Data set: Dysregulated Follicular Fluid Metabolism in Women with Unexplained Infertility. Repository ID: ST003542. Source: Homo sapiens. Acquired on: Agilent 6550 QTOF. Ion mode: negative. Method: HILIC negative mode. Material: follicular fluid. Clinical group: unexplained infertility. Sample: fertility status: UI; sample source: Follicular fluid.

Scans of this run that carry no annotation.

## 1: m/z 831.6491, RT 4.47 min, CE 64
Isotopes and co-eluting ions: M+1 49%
mz,intensity
122.9825,3
168.0401,100
169.0421,10
170.0453,3
222.0110,2
279.2280,4
281.2398,4
283.2597,5
339.1924,3
340.1945,3
498.9950,2
550.0413,2
560.0106,2

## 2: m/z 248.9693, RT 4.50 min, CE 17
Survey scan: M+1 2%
mz,intensity
109.4371,1
124.0730,1
139.4504,1
207.0248,1
248.9690,100

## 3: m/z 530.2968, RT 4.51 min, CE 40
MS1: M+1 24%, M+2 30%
mz,intensity
168.0392,3
224.0651,7
255.2291,100
256.2321,18

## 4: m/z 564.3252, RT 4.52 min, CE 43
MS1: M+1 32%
mz,intensity
152.9926,11
168.0411,10
168.9926,2
201.1100,4
224.0668,33
225.0672,3
242.0768,11
271.2249,4
279.2292,100
280.2314,24
281.2446,94
282.2475,17
283.2125,3
283.2598,87
283.9970,3
284.2657,3
285.2671,3
374.0306,3

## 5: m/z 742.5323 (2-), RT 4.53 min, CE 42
mz,intensity
108.9881,2
140.0078,7
168.0402,28
196.0329,4
255.2289,6
279.2292,100
280.2334,22
281.2445,45
282.2475,7
283.2597,46
284.2626,5
480.3055,2
685.5215,17
981.4376,2

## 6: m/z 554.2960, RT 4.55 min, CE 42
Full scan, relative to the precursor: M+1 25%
mz,intensity
123.9997,4
152.9933,7
168.0404,17
224.0662,28
242.0755,5
269.2444,7
270.2470,4
279.2287,100
280.2319,25
281.2444,96
282.2468,20
283.2602,98
292.9982,2
455.8575,5
518.4581,2

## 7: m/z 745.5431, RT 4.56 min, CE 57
mz,intensity
168.0403,100
169.0430,3
687.5411,3

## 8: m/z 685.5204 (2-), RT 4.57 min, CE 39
mz,intensity
112.9831,3
118.9915,3
128.9927,3
138.9332,2
152.9876,3
168.0402,100
169.0402,3
256.9970,2
272.9745,2
298.9883,2
388.9921,2
412.9758,2
452.9825,2
685.5137,4
687.5366,38
688.5405,11

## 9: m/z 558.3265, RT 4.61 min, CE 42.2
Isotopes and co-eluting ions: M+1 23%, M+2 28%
mz,intensity
152.9919,3
168.0409,4
224.0661,9
281.2446,6
282.2510,3
283.2606,100
284.2649,17
285.2675,2

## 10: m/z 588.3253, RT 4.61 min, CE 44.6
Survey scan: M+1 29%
mz,intensity
127.1089,6
128.9924,7
152.9927,16
168.0404,27
220.0023,8
222.9930,10
224.0658,56
242.0773,17
259.2390,8
260.2432,8
303.2289,58
304.2336,26
305.2429,100
305.2768,7
306.2442,16
311.2163,7
351.9534,6
396.9724,8

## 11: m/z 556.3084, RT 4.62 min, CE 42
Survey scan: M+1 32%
mz,intensity
152.9937,4
168.0395,5
224.0654,18
242.0773,2
279.2288,8
280.2318,3
281.2447,32
282.2470,7
283.2601,100
284.2642,16

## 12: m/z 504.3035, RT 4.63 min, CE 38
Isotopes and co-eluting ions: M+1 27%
mz,intensity
152.9907,11
168.0405,16
202.9891,2
224.0653,30
225.0728,3
242.0757,6
261.9958,3
279.2285,100
280.2323,27
281.2442,97
282.2475,19
283.2247,6
283.2601,96
364.9823,2
465.0081,2

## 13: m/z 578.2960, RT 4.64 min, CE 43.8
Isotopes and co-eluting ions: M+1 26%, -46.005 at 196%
mz,intensity
152.9930,18
164.9937,10
168.0370,20
222.9722,8
224.0646,53
225.0633,15
231.2060,7
242.0784,10
254.9655,7
259.2393,8
303.2284,65
304.2304,12
305.2436,100
306.2441,24
307.2590,15
338.9870,11
519.9714,11
529.2313,8

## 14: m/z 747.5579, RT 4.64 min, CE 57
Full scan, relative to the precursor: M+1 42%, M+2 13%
mz,intensity
116.9930,4
122.9827,5
130.9918,3
168.0401,100
169.0429,7
193.9828,3
196.0010,3
239.0140,4
255.2237,4
282.9766,3
283.2581,3
286.9995,3
304.9787,4
308.0026,3
364.9958,3
396.9671,4
479.0043,4
603.0452,3

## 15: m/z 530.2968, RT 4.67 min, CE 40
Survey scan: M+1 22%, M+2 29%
mz,intensity
152.9936,4
224.0661,7
255.2300,100
256.2322,14

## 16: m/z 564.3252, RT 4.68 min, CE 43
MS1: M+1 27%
mz,intensity
152.9927,7
168.0402,17
219.7448,2
224.0666,18
279.2293,100
280.2317,18
281.2444,57
282.2499,12
283.2591,31
430.9679,3

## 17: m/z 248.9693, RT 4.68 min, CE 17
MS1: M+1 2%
mz,intensity
106.9929,4
109.9125,2
122.0005,2
206.0390,1
210.9806,1
211.0016,1
229.0009,1
248.9687,100

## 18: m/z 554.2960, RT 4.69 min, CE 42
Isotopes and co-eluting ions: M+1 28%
mz,intensity
152.9925,5
168.0397,7
224.0660,31
225.0677,2
242.0767,8
269.2438,8
279.1905,2
279.2294,100
280.2332,25
281.2444,48
282.2467,11
283.2597,41

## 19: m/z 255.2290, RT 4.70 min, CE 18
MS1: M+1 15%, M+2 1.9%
mz,intensity
102.9570,5
120.0496,8
150.0900,8
151.0174,5
155.1048,5
166.8682,5
168.9669,5
175.0390,19
178.9879,7
179.0145,11
185.9806,6
211.2032,5
219.8393,6
221.0637,7
228.9385,3
235.2028,5
241.1244,5
255.2295,100

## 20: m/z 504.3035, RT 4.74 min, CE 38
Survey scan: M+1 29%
mz,intensity
152.9917,8
153.9971,3
168.0378,5
195.1363,3
203.0839,4
224.0652,24
225.0693,4
227.1991,22
279.2293,100
280.2301,19
281.2444,46
282.2501,14
283.2610,19
292.9684,3
302.9996,3
343.0119,3
408.9805,3
426.9796,4

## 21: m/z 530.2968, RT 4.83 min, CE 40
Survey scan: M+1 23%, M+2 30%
mz,intensity
168.0396,5
224.0670,10
255.2294,100
256.2316,19
257.2379,2

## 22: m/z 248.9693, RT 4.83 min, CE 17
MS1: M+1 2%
mz,intensity
136.9780,1
161.9917,4
207.0298,1
248.9688,100

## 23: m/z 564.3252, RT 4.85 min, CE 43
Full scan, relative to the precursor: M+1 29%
mz,intensity
149.0181,6
152.9812,11
152.9914,11
164.0111,10
199.0012,7
202.9850,6
224.0670,35
267.0008,17
271.2214,13
279.2291,100
280.2317,33
281.2426,66
282.2500,10
283.2598,53
326.0512,6
364.9825,9
398.9800,7
421.3324,6

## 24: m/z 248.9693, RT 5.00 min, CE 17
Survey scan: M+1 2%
mz,intensity
125.0328,2
161.0437,1
164.9942,3
191.1404,3
192.0131,1
206.0390,2
207.0248,2
248.9689,100

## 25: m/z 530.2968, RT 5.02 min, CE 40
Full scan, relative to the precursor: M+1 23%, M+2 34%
mz,intensity
116.9938,3
118.9911,2
122.9825,4
152.9921,6
168.0400,10
224.0653,15
228.9962,2
242.0750,3
242.9827,3
255.2297,100
256.2329,24
257.2369,5
270.1252,2
276.9852,3
300.9903,3
301.9847,5
366.2944,2
427.9767,3

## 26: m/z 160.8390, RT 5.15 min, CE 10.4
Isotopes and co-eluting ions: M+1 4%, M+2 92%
mz,intensity
107.0174,16
117.0118,17
118.0274,100
119.0111,22
135.0207,12
160.8389,74

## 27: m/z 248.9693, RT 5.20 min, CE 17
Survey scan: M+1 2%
mz,intensity
121.0283,2
136.9986,1
145.0078,3
171.1003,3
178.9819,3
195.0836,2
197.8062,2
205.0511,3
205.1510,2
207.0249,2
221.0030,1
248.9702,100

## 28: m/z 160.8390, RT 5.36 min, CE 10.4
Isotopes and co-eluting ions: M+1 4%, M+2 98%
mz,intensity
118.0303,49
120.0493,7
120.9898,7
145.8882,15
160.8392,100

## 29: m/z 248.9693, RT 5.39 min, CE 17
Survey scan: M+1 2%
mz,intensity
113.0590,4
118.0272,3
125.0057,2
137.9897,3
158.9870,2
178.0853,1
180.8501,2
180.9859,2
188.9717,3
191.0053,1
200.9882,4
203.9565,1
206.1037,4
207.9778,1
210.9766,2
211.0095,2
229.0070,1
248.9695,100

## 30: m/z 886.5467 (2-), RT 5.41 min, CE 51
mz,intensity
152.9929,51
222.9985,18
241.0085,93
242.0115,9
259.0176,14
259.2377,12
283.2604,100
284.2644,55
285.2688,11
297.0348,12
303.2292,72
304.2331,50
305.2434,23
419.2512,10
420.2555,14
581.3020,10
582.3043,7
886.5474,21

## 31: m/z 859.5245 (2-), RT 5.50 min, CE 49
mz,intensity
152.9936,39
222.9981,17
241.0087,75
255.2298,10
259.0189,11
277.2125,5
279.2294,100
280.2318,17
281.2446,17
283.2610,86
284.2642,14
297.0345,13
305.2445,7
315.0442,5
419.2511,13
581.3045,10
861.5439,22
862.5454,11

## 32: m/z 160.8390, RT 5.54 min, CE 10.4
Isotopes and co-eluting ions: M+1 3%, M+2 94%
mz,intensity
114.9989,61
116.9752,43
118.0291,92
144.8634,55
160.8414,100

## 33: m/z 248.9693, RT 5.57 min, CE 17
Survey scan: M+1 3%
mz,intensity
130.0827,7
131.0489,2
142.9882,1
145.9910,3
164.8271,2
200.9923,2
208.0933,1
248.9687,100

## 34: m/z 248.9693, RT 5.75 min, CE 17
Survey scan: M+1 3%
mz,intensity
135.0453,1
149.9791,4
162.0185,3
188.9890,2
202.0207,7
203.0089,5
231.0668,1
231.9994,5
233.9990,2
248.9691,100

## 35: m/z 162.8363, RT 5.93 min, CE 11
mz,intensity
108.9362,15
117.0166,8
121.0279,7
147.0366,6
162.8370,100

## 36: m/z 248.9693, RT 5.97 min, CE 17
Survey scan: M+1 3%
mz,intensity
112.9878,3
113.0211,2
114.9850,4
123.0045,4
149.9922,3
153.0872,3
162.0148,2
162.8359,2
163.0282,3
172.0677,2
177.8518,2
184.9939,3
185.9948,3
204.9908,1
206.0225,1
208.0557,1
229.9826,2
248.9693,100

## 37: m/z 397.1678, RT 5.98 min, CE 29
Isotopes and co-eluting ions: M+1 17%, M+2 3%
mz,intensity
101.0210,85
105.0533,33
114.0157,12
119.0264,12
141.0176,14
145.0401,12
181.0052,14
188.9937,13
192.9929,13
202.0511,12
210.9953,10
211.2044,12
222.9956,13
295.1331,12
321.1541,13
338.1487,12
339.1633,100
340.1660,36

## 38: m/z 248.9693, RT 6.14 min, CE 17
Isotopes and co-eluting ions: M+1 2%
mz,intensity
111.1191,1
113.0212,5
137.0681,6
162.0148,2
169.0478,4
174.0322,2
179.8495,1
202.9916,1
206.0047,4
222.0116,2
228.9859,2
229.0070,2
229.9587,2
230.9873,5
233.0056,5
248.9684,100

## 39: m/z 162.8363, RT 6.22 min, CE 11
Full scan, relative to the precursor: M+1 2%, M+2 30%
mz,intensity
114.9954,21
117.0355,13
119.0105,10
121.0165,29
134.0174,15
136.0155,24
142.9929,9
145.8882,10
162.8356,100

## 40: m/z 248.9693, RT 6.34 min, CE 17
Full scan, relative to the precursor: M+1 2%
mz,intensity
101.0202,2
102.0551,3
107.0825,2
119.0138,2
119.0445,2
134.0314,2
134.9746,2
135.0410,1
162.0135,3
164.9933,3
188.9835,2
190.9860,1
192.0022,2
205.9359,2
208.9884,1
228.9848,2
229.9882,4
248.9689,100

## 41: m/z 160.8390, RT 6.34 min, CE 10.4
mz,intensity
101.0201,10
118.0247,47
119.0150,12
119.0517,16
137.0046,11
143.8597,10
145.8876,6
160.8387,100

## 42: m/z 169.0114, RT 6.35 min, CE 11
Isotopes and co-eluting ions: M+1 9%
mz,intensity
101.0164,5
104.9937,8
107.0127,19
108.0211,4
111.0089,7
124.0116,13
125.0218,100
126.0268,36
127.0265,15
132.8615,33
133.0606,3
134.8636,43
136.8598,5
150.9658,8
169.0114,22

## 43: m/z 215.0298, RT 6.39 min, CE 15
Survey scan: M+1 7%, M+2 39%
mz,intensity
102.9958,36
111.0420,39
112.9373,45
119.0138,39
119.0332,40
127.0073,51
132.0433,53
137.0193,73
139.0231,59
141.0173,51
146.0229,100
155.0748,37
159.1077,48
174.0139,69
175.0494,40
194.9880,50
196.9739,73
199.0570,66

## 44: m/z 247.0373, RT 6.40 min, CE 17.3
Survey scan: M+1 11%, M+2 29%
mz,intensity
100.0392,100
101.0026,68
118.9949,58
121.0241,72
124.0300,34
139.0683,53
143.0133,54
162.0192,41
164.9899,30
171.1002,59
173.0232,31
176.0270,53
176.8455,37
177.0070,30
177.8239,31
184.9858,36
187.0363,45
204.9959,58

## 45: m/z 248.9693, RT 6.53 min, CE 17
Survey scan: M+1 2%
mz,intensity
108.9857,4
110.9979,3
127.0307,2
134.0595,5
144.9864,6
146.0184,3
155.0327,6
162.0280,3
176.8548,2
177.8565,10
178.9806,6
186.9796,1
206.0420,2
208.0181,2
209.9960,6
231.0310,1
232.0309,3
248.9690,100

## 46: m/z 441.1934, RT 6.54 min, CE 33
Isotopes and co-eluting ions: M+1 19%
mz,intensity
101.0226,91
105.0525,48
129.0038,11
145.0484,15
175.0413,31
205.0208,11
212.0651,10
230.0523,10
256.9983,17
270.9818,10
339.1603,17
344.0086,10
351.0937,24
365.1826,12
368.1690,11
383.1565,14
383.1881,100
384.1901,17

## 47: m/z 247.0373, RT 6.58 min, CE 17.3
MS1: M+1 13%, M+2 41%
mz,intensity
108.0208,23
109.0238,43
111.0049,47
119.0154,27
137.0391,68
141.9876,64
145.0231,31
152.0415,49
158.0447,100
161.0193,32
175.0258,31
176.8538,34
178.9911,48
193.9370,25
204.9155,53
214.9601,73
228.9859,34
233.0611,41

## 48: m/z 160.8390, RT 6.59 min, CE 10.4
mz,intensity
101.0255,9
103.0034,16
118.0277,100
119.0328,16
122.0110,21
136.0045,13
143.8874,32
160.8382,68

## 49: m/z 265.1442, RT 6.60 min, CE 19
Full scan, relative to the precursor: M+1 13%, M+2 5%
mz,intensity
101.0218,15
110.9843,6
111.0065,100
112.0096,7
114.0159,7
119.0507,7
120.0388,4
120.9586,4
126.0171,14
138.9862,6
163.0164,5
163.0580,4
173.0048,9
203.0515,5
207.0822,25
221.0875,4
223.0966,5
265.1428,98

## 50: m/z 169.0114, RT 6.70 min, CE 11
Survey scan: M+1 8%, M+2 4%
mz,intensity
106.9994,5
123.0022,2
124.0110,7
125.0224,100
128.9949,2
132.8570,7
134.8630,21

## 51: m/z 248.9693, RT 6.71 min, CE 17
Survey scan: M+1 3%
mz,intensity
107.0426,2
120.0420,4
136.0368,4
146.0649,2
153.0115,2
164.0292,2
165.0783,1
176.8505,5
177.0272,3
177.8581,5
177.8703,3
178.8575,1
182.9822,2
188.0271,1
228.9596,2
248.9688,100

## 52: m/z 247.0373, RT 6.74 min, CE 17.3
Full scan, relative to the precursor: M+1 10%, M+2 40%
mz,intensity
119.0140,53
124.0110,43
132.9933,50
155.0559,50
159.0020,69
160.0309,99
162.0148,63
175.0249,71
176.0405,25
177.0446,17
191.0288,100
201.0123,51
201.8117,63
205.0357,11
231.0640,38
231.1143,49

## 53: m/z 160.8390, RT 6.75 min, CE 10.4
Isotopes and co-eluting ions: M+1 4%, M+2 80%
mz,intensity
118.0287,64
119.0062,18
119.0309,8
119.0569,22
160.8394,100

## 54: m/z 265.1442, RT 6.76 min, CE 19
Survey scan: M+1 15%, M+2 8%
mz,intensity
101.0235,3
103.0357,4
111.0060,100
119.0135,5
125.0213,5
129.0125,2
145.0135,2
161.0231,4
177.0271,6
179.0457,6
190.0724,3
190.9947,3
207.0837,17
208.0886,6
218.9316,4
226.9933,2
229.8845,3
265.1455,56

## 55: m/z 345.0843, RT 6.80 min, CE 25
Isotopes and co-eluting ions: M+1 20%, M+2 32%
mz,intensity
107.0232,24
119.0148,91
121.0097,37
122.0376,31
146.0859,26
153.0313,23
182.9646,28
197.0981,30
198.9973,25
211.0594,51
216.9165,25
237.0378,30
241.1568,28
243.0097,34
245.0898,23
253.0327,49
278.0005,28
345.0849,100

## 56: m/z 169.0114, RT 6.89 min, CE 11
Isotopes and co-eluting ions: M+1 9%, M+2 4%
mz,intensity
106.9953,2
124.0138,10
125.0212,100
126.0242,18
127.0302,7
134.8617,50
136.8598,6
169.0079,14

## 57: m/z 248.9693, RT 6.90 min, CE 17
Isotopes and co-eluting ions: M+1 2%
mz,intensity
116.9901,1
119.9778,3
124.0719,3
132.9881,2
162.0148,3
163.0779,4
176.8599,1
178.8538,1
205.0107,2
207.1351,1
218.9915,1
231.0086,1
233.1248,2
248.9684,100

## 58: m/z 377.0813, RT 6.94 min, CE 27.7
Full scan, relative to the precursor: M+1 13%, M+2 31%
mz,intensity
101.0164,14
111.0053,10
113.0216,100
119.0140,38
119.0289,64
120.0379,12
168.9886,32
179.0520,50
185.1079,19
185.1413,10
197.9939,17
208.0482,29
222.9770,11
229.9041,11
238.0470,16
295.0280,12
341.1020,25
349.1856,28

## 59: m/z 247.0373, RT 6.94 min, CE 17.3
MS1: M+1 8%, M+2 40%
mz,intensity
108.0210,25
123.0242,49
127.0147,19
135.0086,18
138.0355,21
140.0061,39
180.9812,22
192.9587,16
198.9933,100
218.9764,14

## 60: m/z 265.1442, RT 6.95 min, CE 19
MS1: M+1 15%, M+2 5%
mz,intensity
108.0536,9
111.0061,45
112.0092,8
114.9972,7
151.0088,4
152.1489,4
154.9891,5
164.0824,6
179.1178,11
207.0041,6
207.0781,10
207.2403,8
222.0898,8
224.9941,6
225.0093,4
232.0576,9
238.0422,6
265.1464,100
